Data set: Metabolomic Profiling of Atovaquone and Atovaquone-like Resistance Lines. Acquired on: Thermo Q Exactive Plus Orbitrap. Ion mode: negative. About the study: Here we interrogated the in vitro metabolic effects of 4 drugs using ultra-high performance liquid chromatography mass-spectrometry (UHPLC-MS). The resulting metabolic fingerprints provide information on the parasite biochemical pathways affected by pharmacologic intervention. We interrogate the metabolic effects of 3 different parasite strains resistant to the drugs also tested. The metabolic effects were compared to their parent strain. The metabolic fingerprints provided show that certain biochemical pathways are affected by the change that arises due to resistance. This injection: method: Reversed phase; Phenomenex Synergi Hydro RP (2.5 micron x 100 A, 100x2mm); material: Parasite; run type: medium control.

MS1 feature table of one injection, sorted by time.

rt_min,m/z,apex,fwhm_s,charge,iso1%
2.31,458.099,9.5e4,3,-,-
2.32,252.083,4.2e5,5,1,10
2.32,239.065,3.9e5,4,1,8
2.32,376.096,2.5e5,4,1,14
2.32,318.055,1.2e5,4,-,-
2.32,321.068,9.7e4,3,-,-
2.33,447.170,1.9e5,3,1,19
2.33,179.044,1.6e5,4,-,-
2.34,405.159,1.5e5,4,-,-
2.34,392.141,1.5e5,3,-,-
2.34,288.076,1.4e5,4,-,-
2.34,332.120,1.1e5,3,-,-
2.34,389.128,9.8e4,4,-,-
2.35,214.069,5.8e5,6,-,-
2.35,323.156,4.8e5,5,1,14
2.35,463.215,2.6e5,3,1,20
2.35,476.232,1.9e5,6,1,23
2.35,367.146,1.8e5,5,-,-
2.36,222.134,6.2e5,21,-,-
2.36,184.095,6.1e5,4,-,-
2.36,166.051,3.9e5,16,-,-
2.36,114.056,3.4e5,26,1,6
2.36,100.934,2.2e5,16,-,-
2.36,298.138,1.9e5,18,-,-
2.36,293.172,1.9e5,20,-,-
2.36,288.156,1.8e5,4,-,-
2.36,301.120,1.5e5,7,-,-
2.36,228.085,1.4e5,5,-,-
2.36,113.072,1.3e5,4,-,-
2.36,138.056,1.3e5,10,-,-
2.36,192.105,1.2e5,2,-,-
2.36,214.181,1.2e5,52,-,-
2.36,285.089,1.1e5,3,-,-
2.36,234.134,1.0e5,66,-,-
2.36,284.122,8.8e4,17,-,-
2.36,616.291,8.6e4,3,-,-
2.37,130.060,4.5e5,6,-,-
2.37,518.243,3.9e5,17,1,26
2.37,132.012,1.8e5,4,-,-
2.38,326.181,1.5e5,17,-,-
2.39,154.062,2.9e5,18,-,-
2.39,284.161,2.5e5,9,-,-
2.39,227.075,1.5e5,4,-,-
2.39,304.199,1.1e5,6,-,-
2.39,181.091,8.8e4,70,-,-
2.40,282.084,2.0e5,20,-,-
2.40,128.072,1.1e5,6,-,-
2.40,736.376,1.0e5,5,-,-
2.41,188.046,3.7e5,17,-,-
2.41,742.393,3.3e5,15,1,48
2.41,130.298,3.0e5,6,-,-
2.41,88.048,2.7e5,47,-,-
2.41,452.214,1.9e5,8,1,22
2.41,434.135,1.7e5,13,-,-
2.41,446.195,1.5e5,9,-,-
2.41,341.122,1.3e5,4,-,-
2.41,190.108,1.2e5,7,-,-
2.41,476.255,1.1e5,6,-,-
2.42,299.138,5.7e5,10,-,-
2.42,227.075,1.9e5,6,-,-
2.42,671.320,1.8e5,11,1,28
2.42,374.114,1.6e5,8,-,-
2.42,262.179,1.5e5,6,-,-
2.42,279.156,1.3e5,16,-,-
2.42,448.196,1.2e5,5,-,-
2.42,257.112,1.1e5,16,-,-
2.42,145.087,1.1e5,9,-,-
2.42,431.226,1.0e5,7,-,-
2.42,152.064,9.6e4,31,-,-
2.43,505.209,2.5e5,11,-,-
2.43,133.094,1.2e5,5,-,-
2.43,144.066,9.9e4,4,-,-
2.44,310.150,3.2e5,11,-,-
2.44,130.056,3.1e5,5,-,-
2.44,130.299,3.0e5,4,-,-
2.44,577.285,2.1e5,9,-,-
2.44,190.043,1.4e5,17,-,-
2.44,512.226,9.0e4,16,-,-
2.45,130.068,6.7e5,3,-,-
2.46,265.130,3.5e5,5,-,-
2.46,590.320,2.7e5,16,1,20
2.46,235.120,2.6e5,5,1,12
2.46,250.046,2.2e5,17,-,-
2.46,228.064,2.0e5,21,-,-
2.46,131.046,1.8e5,14,-,-
2.46,135.045,1.5e5,76,-,-
2.46,605.290,1.3e5,11,-,-
2.47,403.122,9.6e4,12,-,-
2.52,270.082,1.7e5,17,-,-
2.52,198.074,1.4e5,5,-,-
2.52,288.076,1.3e5,4,-,-
2.52,270.005,5.9e5,9,1,7
2.52,166.000,3.6e5,9,-,-
2.52,294.093,3.0e5,5,1,12
2.52,319.076,2.8e5,6,-,-
2.52,114.056,2.5e5,44,-,-
2.52,223.020,2.1e5,4,-,-
2.52,359.150,1.7e5,18,-,-
2.52,217.003,1.3e5,5,-,-
2.52,423.081,1.3e5,14,-,-
